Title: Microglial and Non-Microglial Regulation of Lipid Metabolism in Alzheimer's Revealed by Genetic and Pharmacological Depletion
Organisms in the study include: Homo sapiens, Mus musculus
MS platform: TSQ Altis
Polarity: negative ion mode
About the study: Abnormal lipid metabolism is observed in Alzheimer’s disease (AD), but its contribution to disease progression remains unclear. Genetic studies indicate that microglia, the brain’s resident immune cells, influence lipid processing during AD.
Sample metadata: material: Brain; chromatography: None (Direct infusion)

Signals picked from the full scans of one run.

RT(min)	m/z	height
0.79	665.6	1.2e4
0.80	660.2	1.8e4
0.80	830.4	1.8e4
0.80	971.3	1.7e4
0.80	695.1	1.5e4
0.82	923.0	1.5e4
0.82	697.8	1.3e4
0.82	661.4	1.3e4
0.82	936.3	1.3e4
0.83	972.5	1.9e4
0.83	610.6	1.8e4
0.83	989.3	1.7e4
0.83	782.2	1.7e4
0.83	653.1	1.6e4
0.83	648.0	1.2e4
0.83	647.3	9.0e3
0.84	873.6	1.7e4
0.84	970.5	1.6e4
0.84	983.7	1.6e4
0.84	980.3	1.0e4
0.84	613.5	9.2e3
0.84	979.4	8.8e3
0.86	997.3	1.9e4
0.86	651.4	1.6e4
0.86	674.7	1.2e4
0.86	650.4	1.1e4
0.86	714.8	1.0e4
0.87	811.7	1.7e4
0.87	680.5	1.3e4
0.87	713.3	7.9e3
0.88	710.7	1.9e4
0.88	785.6	1.8e4
0.88	617.2	1.1e4
0.88	929.6	7.1e3
0.90	914.2	6.0e3
0.91	974.0	1.5e4
0.91	978.2	1.4e4
0.91	650.1	1.2e4
0.92	715.2	1.8e4
0.92	914.7	1.7e4
0.92	655.3	1.7e4
0.92	856.7	1.3e4
0.94	615.7	1.2e4
0.95	647.7	1.1e4
0.96	675.5	1.6e4
0.96	660.8	1.4e4
